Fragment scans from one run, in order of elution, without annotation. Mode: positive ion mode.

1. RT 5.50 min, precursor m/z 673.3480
101.0578 / 22
111.0422 / 55
112.0458 / 8
129.0533 / 10
149.0539 / 4
183.0938 / 4
201.1088 / 40
203.1118 / 4
255.1595 / 9
273.1665 / 100
274.1699 / 11
275.1721 / 7
401.2135 / 15
402.2067 / 4
455.2632 / 4
529.2607 / 4
601.3200 / 29
602.3199 / 5

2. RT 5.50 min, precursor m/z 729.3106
141.0862 / 48
145.0982 / 48
161.1253 / 52
163.0718 / 85
169.1005 / 48
220.1290 / 54
227.0587 / 48
279.8619 / 52
291.2099 / 52
337.1039 / 87
365.6594 / 46
416.0996 / 50
417.2278 / 48
506.3085 / 48
539.2939 / 48
560.1861 / 69
589.6105 / 48
727.3110 / 100

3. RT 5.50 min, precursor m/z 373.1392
105.0680 / 7
114.0583 / 7
138.9829 / 6
149.0563 / 6
159.0751 / 6
177.0884 / 7
187.9750 / 6
202.9985 / 6
231.0908 / 6
272.0341 / 7
273.1637 / 16
291.0424 / 6
309.2000 / 6
345.1887 / 8
364.1516 / 7
365.3173 / 8
371.2395 / 100
371.3038 / 6

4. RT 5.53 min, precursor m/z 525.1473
105.0334 / 68
135.1194 / 63
143.1055 / 63
144.0894 / 76
177.0827 / 100
211.1665 / 58
224.0758 / 61
237.1752 / 68
285.0982 / 61
355.2343 / 61
358.1933 / 61
375.2913 / 58
391.3196 / 76
405.0498 / 61
488.2516 / 74
490.3494 / 82
509.5080 / 68
511.3001 / 68

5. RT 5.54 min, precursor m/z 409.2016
91.0524 / 13
92.0559 / 7
105.0344 / 13
119.0461 / 39
133.1025 / 8
177.0877 / 39
178.1012 / 11
191.1046 / 100
192.1051 / 24
201.1100 / 9
245.1063 / 7
251.0478 / 9
273.1691 / 16
277.1083 / 9
287.1761 / 13
331.6678 / 7
389.1908 / 7
407.2711 / 10

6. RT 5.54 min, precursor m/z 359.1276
105.0306 / 31
106.0368 / 10
107.0891 / 4
118.0679 / 5
127.1137 / 5
135.0755 / 5
157.0580 / 5
163.0726 / 100
164.0747 / 22
169.0049 / 4
178.0953 / 4
205.1543 / 5
227.1816 / 5
261.1189 / 5
274.0850 / 5
317.1551 / 5
341.1780 / 5
351.2361 / 5

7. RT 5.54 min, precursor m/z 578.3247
129.0538 / 29
136.1196 / 8
143.1055 / 18
159.1002 / 8
161.0951 / 8
261.1081 / 21
270.9212 / 8
271.1601 / 8
277.0554 / 8
311.1219 / 10
337.1007 / 50
337.2380 / 7
338.1013 / 21
346.9865 / 8
365.1350 / 10
401.2102 / 38
471.2533 / 100
472.2639 / 21

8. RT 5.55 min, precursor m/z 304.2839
91.0539 / 17
107.0830 / 23
113.0603 / 22
117.0634 / 21
141.0699 / 19
141.0958 / 21
151.0716 / 22
169.0180 / 23
191.1054 / 23
196.1403 / 23
199.1669 / 17
212.2343 / 100
213.2354 / 38
220.1086 / 21
222.1456 / 21
224.0730 / 21
255.1236 / 23

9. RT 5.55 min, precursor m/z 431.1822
99.0433 / 37
106.0363 / 33
156.9285 / 34
161.1280 / 34
179.0013 / 33
179.0997 / 36
250.1371 / 33
307.7058 / 33
324.1233 / 67
327.2510 / 33
341.1238 / 100
342.1252 / 36
346.6868 / 34
368.1336 / 37
392.2131 / 39
413.2540 / 37
429.1825 / 75
429.2549 / 64

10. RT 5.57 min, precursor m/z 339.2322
163.0749 / 3
177.0939 / 3
199.0702 / 4
337.1028 / 100
337.1967 / 4

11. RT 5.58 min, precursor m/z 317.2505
105.0323 / 39
106.0325 / 5
119.0855 / 5
123.1132 / 6
133.0969 / 6
137.1306 / 5
149.0580 / 100
150.0618 / 21
151.0618 / 6
177.0897 / 7
199.1305 / 13
209.0686 / 5
232.0987 / 6
251.1003 / 7
253.2516 / 5
274.1378 / 6
307.1237 / 6
311.1626 / 7

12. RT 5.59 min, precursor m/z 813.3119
91.0518 / 43
119.0829 / 43
145.1040 / 48
157.0655 / 48
174.1298 / 43
209.1275 / 71
247.1353 / 55
251.1788 / 100
252.1825 / 45
311.2023 / 53
371.2186 / 62
417.1895 / 72
453.2259 / 57
513.2336 / 67
666.3414 / 67
732.3374 / 90
794.9139 / 47
811.3862 / 45

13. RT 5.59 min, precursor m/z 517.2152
105.0385 / 34
163.0715 / 100
194.9725 / 26
205.1572 / 27
217.0838 / 26
226.9510 / 28
261.1049 / 51
265.1057 / 27
321.1153 / 28
347.2310 / 27
399.2013 / 27
424.2097 / 29
451.5016 / 29
454.3492 / 30
502.3587 / 27
507.3339 / 27
515.3147 / 35
515.3570 / 27

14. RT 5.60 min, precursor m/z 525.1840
107.0830 / 52
109.0983 / 48
143.1063 / 54
149.0574 / 61
163.0728 / 100
173.1291 / 52
195.0391 / 67
201.1137 / 48
218.1573 / 57
227.1238 / 52
288.0938 / 48
323.2315 / 48
337.0994 / 50
404.1701 / 57
459.2614 / 50
489.3067 / 52
523.2808 / 72
523.3545 / 61

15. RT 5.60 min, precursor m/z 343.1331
101.0498 / 6
105.0318 / 52
106.0340 / 6
109.0983 / 6
125.0956 / 5
145.0600 / 6
163.0732 / 100
164.0779 / 10
165.0801 / 7
211.9444 / 6
231.1938 / 7
247.1244 / 6
259.1629 / 7
273.1609 / 6
287.1344 / 6
290.2407 / 6
309.2158 / 6
312.1333 / 6

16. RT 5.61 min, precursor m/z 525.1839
119.0832 / 61
193.1141 / 63
235.1404 / 63
251.2009 / 74
257.0694 / 66
261.1108 / 82
289.1104 / 61
295.1898 / 63
313.1808 / 100
323.2636 / 61
372.1915 / 76
381.2617 / 68
405.2099 / 66
418.7198 / 66
454.2220 / 68
489.2758 / 66
491.3242 / 63
523.2761 / 63

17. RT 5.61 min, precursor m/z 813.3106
117.0661 / 61
121.1023 / 92
145.1175 / 47
167.0874 / 71
207.0867 / 55
211.9791 / 51
224.1502 / 47
251.1792 / 53
259.1084 / 57
311.1967 / 100
312.1964 / 47
356.1943 / 53
469.2639 / 71
471.1565 / 47
489.7508 / 57
513.2486 / 69
718.6351 / 49
795.2277 / 47

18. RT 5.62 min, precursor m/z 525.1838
117.8930 / 66
163.9846 / 61
166.0585 / 71
177.0885 / 100
198.0689 / 74
209.1374 / 61
211.0451 / 66
222.1307 / 61
232.1015 / 61
288.1443 / 66
300.1670 / 68
342.6743 / 61
377.1916 / 87
400.1749 / 63
417.1915 / 61
491.3252 / 63
507.3023 / 61
522.3464 / 82

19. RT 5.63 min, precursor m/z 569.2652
107.0850 / 34
109.1003 / 34
125.0932 / 65
141.0910 / 34
151.0715 / 37
194.0878 / 40
251.1536 / 35
255.2282 / 37
329.1705 / 40
337.1005 / 100
339.1282 / 42
457.1855 / 35
465.3785 / 37
471.7306 / 40
496.2355 / 35
554.7973 / 35
567.3383 / 48
567.7454 / 35

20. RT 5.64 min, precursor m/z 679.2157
335.2111 / 4
337.1011 / 50
338.1047 / 13
339.1109 / 4
365.1331 / 100
365.2275 / 4
366.1365 / 30
367.1375 / 6
677.3145 / 12

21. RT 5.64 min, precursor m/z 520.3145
98.9814 / 56
104.1057 / 99
105.0319 / 39
114.9882 / 20
116.9880 / 20
117.0892 / 46
124.9978 / 47
163.0726 / 100
164.0767 / 20
184.0707 / 89
221.1145 / 26
269.0591 / 21
333.2053 / 21
405.2819 / 20
487.2724 / 24
502.3220 / 29
507.5071 / 20
517.3984 / 20

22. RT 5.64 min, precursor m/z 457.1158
93.0716 / 26
105.0304 / 89
106.0322 / 21
116.0759 / 23
120.0768 / 21
123.0452 / 39
125.0954 / 21
135.0362 / 26
140.0774 / 26
177.0879 / 100
178.0897 / 34
217.0808 / 22
227.0947 / 27
235.2104 / 23
301.1978 / 22
317.1763 / 21
345.2332 / 21
442.3167 / 22

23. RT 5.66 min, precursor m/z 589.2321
105.0303 / 38
121.0658 / 22
138.0882 / 37
149.0579 / 62
159.1204 / 22
301.2014 / 23
331.2662 / 24
337.1040 / 37
338.0976 / 29
394.1842 / 24
398.1771 / 23
401.0028 / 23
410.3239 / 100
411.3266 / 32
428.3263 / 30
429.2390 / 22
572.3772 / 56
573.3786 / 29

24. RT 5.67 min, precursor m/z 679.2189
97.0256 / 4
301.1876 / 4
313.2091 / 3
335.1166 / 3
337.1025 / 41
338.1067 / 11
339.1056 / 6
351.1162 / 9
365.1337 / 100
366.1383 / 19
367.0868 / 4
367.1401 / 4
449.2781 / 4
516.7772 / 4
605.8751 / 4
619.3780 / 3
676.4540 / 6
677.3165 / 4

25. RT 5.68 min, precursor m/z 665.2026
97.0981 / 10
111.0821 / 10
184.1044 / 10
268.1664 / 11
337.1006 / 68
338.1016 / 23
339.1123 / 10
351.1175 / 100
351.2065 / 10
352.1204 / 23
362.1212 / 11
365.1365 / 21
396.1049 / 9
568.3095 / 10
569.7655 / 10
585.2549 / 10
661.3995 / 11
663.3129 / 10

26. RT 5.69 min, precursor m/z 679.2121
119.0789 / 6
195.0939 / 5
197.0127 / 5
298.9558 / 5
316.1858 / 6
337.1012 / 53
338.1038 / 8
338.1760 / 5
351.1206 / 28
352.1258 / 7
356.1869 / 5
365.1340 / 100
366.1357 / 30
367.0905 / 8
367.1386 / 13
492.2488 / 6
661.4399 / 6
677.3073 / 17

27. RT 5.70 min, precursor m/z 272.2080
90.0518 / 33
95.0839 / 8
105.0314 / 12
109.0995 / 19
121.0998 / 9
123.1146 / 11
124.1203 / 7
125.0954 / 7
165.1637 / 18
173.0845 / 8
178.0926 / 8
183.1712 / 100
184.1812 / 8
218.0896 / 8
243.0810 / 11
253.2121 / 7
254.2085 / 7
255.2123 / 8

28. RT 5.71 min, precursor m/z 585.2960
105.0320 / 36
111.0423 / 47
155.0734 / 36
177.0883 / 100
201.1117 / 32
245.1349 / 31
254.2160 / 39
259.1628 / 29
272.2204 / 51
273.2331 / 39
316.1780 / 49
343.2412 / 29
349.1622 / 53
363.2466 / 55
377.1900 / 47
379.2471 / 30
402.2178 / 34
583.1066 / 35

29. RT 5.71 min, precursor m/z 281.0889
95.0829 / 23
105.0361 / 38
138.0540 / 22
153.0302 / 38
159.0317 / 24
167.0012 / 35
177.0888 / 47
178.9995 / 32
185.0114 / 29
201.1136 / 23
203.0195 / 58
221.0284 / 44
225.9427 / 26
226.0834 / 100
229.0914 / 24
257.0680 / 51
257.1088 / 27
275.0780 / 81

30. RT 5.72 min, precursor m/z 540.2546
101.0584 / 6
105.0320 / 24
111.0422 / 8
123.0418 / 5
177.0896 / 100
178.0921 / 10
201.1097 / 43
202.1118 / 4
272.2193 / 15
377.1934 / 51
378.1975 / 15
395.2031 / 6
401.2135 / 14
402.2161 / 4
505.2411 / 10
523.2516 / 10
524.2569 / 4

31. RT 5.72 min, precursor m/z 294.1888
98.9820 / 100
112.0324 / 51
123.0801 / 46
135.1102 / 56
153.0297 / 54
153.0918 / 49
157.0805 / 51
165.1299 / 56
183.1695 / 54
219.2040 / 49
220.1794 / 51
231.1727 / 49
237.1048 / 68
275.1856 / 49
275.2153 / 49
276.1693 / 49
276.1924 / 51
276.8669 / 54

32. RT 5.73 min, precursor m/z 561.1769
105.0355 / 15
160.9841 / 16
185.0113 / 15
201.1165 / 15
217.1190 / 15
244.0244 / 17
261.1736 / 15
275.0735 / 23
289.1680 / 18
294.2013 / 100
337.0981 / 16
353.2027 / 15
357.2195 / 16
365.1334 / 19
399.2331 / 16
416.7127 / 15
529.3083 / 23
546.3353 / 21

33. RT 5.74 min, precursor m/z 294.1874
109.1041 / 18
119.0855 / 18
121.1018 / 18
127.1093 / 18
131.0804 / 16
139.1110 / 22
151.0496 / 16
151.0716 / 17
153.0284 / 100
155.0389 / 31
178.9998 / 20
197.1440 / 18
215.1812 / 19
223.1374 / 24
247.1589 / 17
255.0125 / 21
275.1917 / 18
277.1831 / 17

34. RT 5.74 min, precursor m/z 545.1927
101.0578 / 12
105.0328 / 19
105.0702 / 12
145.0649 / 12
233.1539 / 13
241.1029 / 15
272.2202 / 100
273.2206 / 17
309.1619 / 12
315.2286 / 13
337.0990 / 28
375.7192 / 13
498.2575 / 13
498.4811 / 19
500.7503 / 14
507.4885 / 27
543.2180 / 26
543.3159 / 17

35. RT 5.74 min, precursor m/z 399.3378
105.0315 / 4
109.0984 / 3
141.1573 / 4
176.9696 / 3
201.1109 / 3
207.1012 / 4
211.8837 / 3
288.0568 / 3
296.2925 / 100
297.2963 / 19
298.2971 / 5
338.1041 / 4
345.2593 / 3
383.2833 / 4

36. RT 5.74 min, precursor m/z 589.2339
153.0870 / 31
210.1480 / 35
221.1127 / 34
237.1845 / 34
253.1238 / 34
272.2198 / 60
295.2139 / 56
313.2795 / 32
337.0995 / 32
365.1401 / 34
378.2167 / 46
400.2628 / 37
444.1768 / 34
451.2864 / 32
473.2911 / 32
502.8658 / 34
571.3139 / 38
587.2834 / 100

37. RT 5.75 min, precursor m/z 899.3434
93.0794 / 57
105.0702 / 98
113.0627 / 62
143.0866 / 55
145.0989 / 60
147.1176 / 57
154.0784 / 69
167.0765 / 57
195.0809 / 57
207.1168 / 88
235.1455 / 64
337.2273 / 62
397.2534 / 57
410.0632 / 57
518.0164 / 69
539.2513 / 100
563.2686 / 62
660.2978 / 64

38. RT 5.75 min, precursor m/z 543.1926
109.1025 / 36
123.0426 / 51
127.0376 / 37
177.0875 / 81
178.0909 / 43
261.1140 / 39
337.1046 / 96
341.2229 / 37
393.1627 / 39
401.2000 / 39
470.3028 / 37
480.9823 / 36
489.3582 / 41
498.4897 / 100
507.3699 / 40
519.4972 / 39
534.4439 / 37
541.3605 / 36

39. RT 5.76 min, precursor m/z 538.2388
105.0309 / 35
177.0895 / 100
178.0930 / 12
199.0952 / 39
209.0858 / 9
238.2267 / 9
247.9597 / 10
252.1536 / 9
267.1874 / 10
281.1076 / 10
327.1417 / 20
345.1548 / 31
346.1543 / 25
399.1987 / 29
400.2003 / 13
417.2000 / 9
505.3165 / 9
521.2339 / 10

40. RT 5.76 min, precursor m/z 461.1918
95.0597 / 52
107.0835 / 67
133.1003 / 52
163.0771 / 57
190.1638 / 48
211.0915 / 48
235.1314 / 48
243.0379 / 48
273.1381 / 52
293.1474 / 50
309.1479 / 48
327.1899 / 52
338.2431 / 52
359.2555 / 52
369.1926 / 52
385.3061 / 57
390.1959 / 48
459.3466 / 100

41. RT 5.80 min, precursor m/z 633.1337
153.0311 / 9
164.0764 / 5
211.9069 / 3
293.1858 / 6
307.0933 / 100
308.0955 / 23
349.0574 / 55
350.0604 / 19
351.0676 / 4
365.1413 / 4
367.0671 / 4

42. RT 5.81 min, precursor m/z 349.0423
102.9230 / 56
119.0833 / 64
151.0959 / 53
158.0687 / 53
169.0696 / 75
173.0820 / 64
194.9475 / 69
199.0635 / 56
282.0182 / 67
287.1632 / 75
307.0887 / 67
328.0714 / 61
329.0660 / 58
330.0875 / 100
336.0817 / 53
346.9865 / 58
347.2606 / 61
347.3125 / 75

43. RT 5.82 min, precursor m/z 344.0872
105.0319 / 6
152.0606 / 10
163.0733 / 16
215.0235 / 4
327.0763 / 100
328.0797 / 17

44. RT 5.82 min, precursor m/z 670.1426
135.0848 / 5
175.1466 / 5
215.0180 / 7
216.0276 / 5
233.0341 / 20
251.0443 / 7
252.0508 / 5
261.0226 / 6
325.1107 / 5
327.0743 / 100
328.0787 / 26
339.1100 / 5
344.1001 / 5
349.0619 / 16
390.7220 / 5
430.7001 / 5
447.0346 / 5
466.1596 / 5

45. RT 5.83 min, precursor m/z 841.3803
124.9998 / 55
160.9941 / 55
201.1108 / 100
246.0783 / 75
261.0995 / 55
274.1672 / 55
283.0775 / 60
399.2368 / 68
401.2056 / 55
423.1927 / 95
429.3641 / 58
441.2044 / 95
474.2643 / 68
516.1893 / 68
533.3132 / 58
569.2542 / 75
643.0026 / 58
803.4263 / 60

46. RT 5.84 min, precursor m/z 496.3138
93.0678 / 35
104.1084 / 40
124.9984 / 100
126.9680 / 42
137.0932 / 34
171.1309 / 34
177.0893 / 65
184.0722 / 71
211.1086 / 34
224.0013 / 35
261.1156 / 35
267.1534 / 35
282.0882 / 34
316.1608 / 40
323.2206 / 38
334.1053 / 43
409.7247 / 42
478.3285 / 57

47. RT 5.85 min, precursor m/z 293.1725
98.9810 / 24
105.0314 / 6
111.0381 / 7
123.0778 / 6
153.0286 / 100
159.0325 / 6
167.0411 / 8
177.0901 / 13
180.1094 / 7
238.0945 / 10
238.1805 / 8
259.2043 / 7
265.1566 / 7
267.9286 / 8
274.0816 / 9
277.2045 / 7
283.1410 / 10
291.1557 / 8

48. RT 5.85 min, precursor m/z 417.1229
118.9162 / 69
132.0700 / 64
146.1107 / 64
151.0739 / 64
159.0626 / 75
167.0360 / 64
223.0977 / 67
226.9958 / 72
227.0318 / 61
231.0697 / 64
273.0261 / 58
276.0204 / 64
307.1583 / 69
329.0828 / 67
378.0656 / 58
401.2001 / 58
402.2116 / 100
414.3779 / 61

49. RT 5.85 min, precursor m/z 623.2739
102.0656 / 39
119.0832 / 27
147.1121 / 26
153.0267 / 61
160.9916 / 27
189.0276 / 26
189.1287 / 26
193.0809 / 30
218.1689 / 30
293.1885 / 100
294.1931 / 41
337.1002 / 30
338.1095 / 43
365.1350 / 34
371.2924 / 32
429.1787 / 25
439.2749 / 26
446.1101 / 28

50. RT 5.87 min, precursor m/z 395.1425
101.0948 / 10
127.0509 / 7
145.1203 / 100
146.1247 / 13
177.0890 / 35
193.0920 / 9
195.1208 / 11
217.0779 / 7
240.1051 / 7
251.0435 / 65
251.1694 / 7
252.0468 / 16
252.1471 / 8
277.0569 / 9
307.1065 / 11
339.0964 / 11
359.2637 / 8
393.2595 / 22

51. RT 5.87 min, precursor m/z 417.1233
101.9471 / 66
105.0681 / 59
145.1007 / 66
147.1218 / 69
149.0233 / 69
151.0397 / 59
172.1181 / 81
179.1049 / 59
185.1498 / 69
194.0685 / 69
290.1931 / 87
297.0749 / 91
357.1217 / 66
366.8771 / 66
399.0639 / 87
401.2614 / 72
402.2152 / 100
411.2393 / 75

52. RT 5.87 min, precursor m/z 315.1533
91.0572 / 10
105.0321 / 32
106.0670 / 7
106.0885 / 7
111.0423 / 7
139.0059 / 7
143.0365 / 7
144.9905 / 7
149.0573 / 100
150.0623 / 31
155.1081 / 7
175.0105 / 27
177.0903 / 9
193.0169 / 7
211.1318 / 9
239.2313 / 7
304.1274 / 8
313.1637 / 14

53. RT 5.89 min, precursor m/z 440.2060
101.0573 / 6
105.0318 / 10
177.0890 / 100
178.0923 / 12
179.1010 / 4
279.2336 / 7
301.1623 / 16
377.1899 / 4

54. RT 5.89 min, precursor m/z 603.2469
105.0314 / 49
116.0587 / 12
147.0855 / 14
153.0287 / 17
164.0745 / 12
179.0037 / 11
205.1257 / 11
259.0812 / 11
261.1076 / 100
262.1103 / 25
289.1372 / 14
333.2372 / 14
365.1327 / 77
365.2146 / 12
366.1352 / 25
377.1942 / 23
409.3423 / 12
481.2301 / 14

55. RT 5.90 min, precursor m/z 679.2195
317.1794 / 4
335.1883 / 5
337.1032 / 100
337.1923 / 3
338.1043 / 15
339.1079 / 4
365.1337 / 73
366.1381 / 19
677.3339 / 7

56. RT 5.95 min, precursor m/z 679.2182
107.0439 / 3
109.1003 / 4
127.1451 / 4
133.0986 / 4
209.1317 / 3
301.2220 / 3
313.2653 / 3
315.1648 / 4
337.1020 / 84
338.1089 / 21
339.1052 / 8
340.8770 / 3
365.1329 / 100
365.2339 / 4
366.1358 / 18
367.1439 / 4
466.1509 / 4
505.7005 / 4

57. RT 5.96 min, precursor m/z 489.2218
111.0444 / 74
125.0977 / 81
149.0598 / 81
177.0912 / 81
199.0776 / 81
223.1691 / 81
227.0609 / 74
273.1840 / 74
314.0506 / 77
315.1650 / 71
322.1673 / 90
338.0456 / 77
367.3002 / 87
451.3159 / 71
456.1140 / 71
473.2734 / 100
474.2733 / 94
487.1972 / 81

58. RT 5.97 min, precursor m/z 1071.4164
173.1344 / 62
193.0988 / 83
230.1069 / 100
234.1355 / 81
247.1463 / 62
249.1633 / 81
275.1790 / 62
311.1226 / 62
422.7451 / 60
436.2262 / 62
464.2697 / 62
561.2742 / 67
711.3298 / 60
741.0323 / 62
772.3595 / 74
804.5002 / 62
1067.6365 / 64
1069.5222 / 62

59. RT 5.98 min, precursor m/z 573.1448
150.0689 / 25
177.1309 / 20
181.1543 / 20
193.0821 / 23
206.0952 / 20
209.0513 / 19
211.1637 / 22
227.1259 / 29
261.1067 / 31
287.1768 / 22
337.0986 / 100
338.1091 / 48
341.1048 / 20
365.1276 / 37
366.1428 / 20
399.2347 / 20
410.2404 / 21
571.2682 / 28

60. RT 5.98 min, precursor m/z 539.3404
177.0886 / 14
193.1177 / 13
233.1906 / 17
243.0874 / 14
247.0870 / 13
289.1545 / 13
291.2713 / 12
363.1801 / 16
432.1911 / 14
489.4695 / 14
507.3698 / 23
510.4944 / 16
518.9922 / 12
519.5098 / 13
530.8503 / 20
531.3509 / 13
537.2082 / 100
537.3499 / 19

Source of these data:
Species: Homo sapiens
Mass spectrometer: maXis
Preparation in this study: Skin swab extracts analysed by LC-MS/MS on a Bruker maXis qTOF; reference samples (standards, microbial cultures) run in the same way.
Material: skin swab
Data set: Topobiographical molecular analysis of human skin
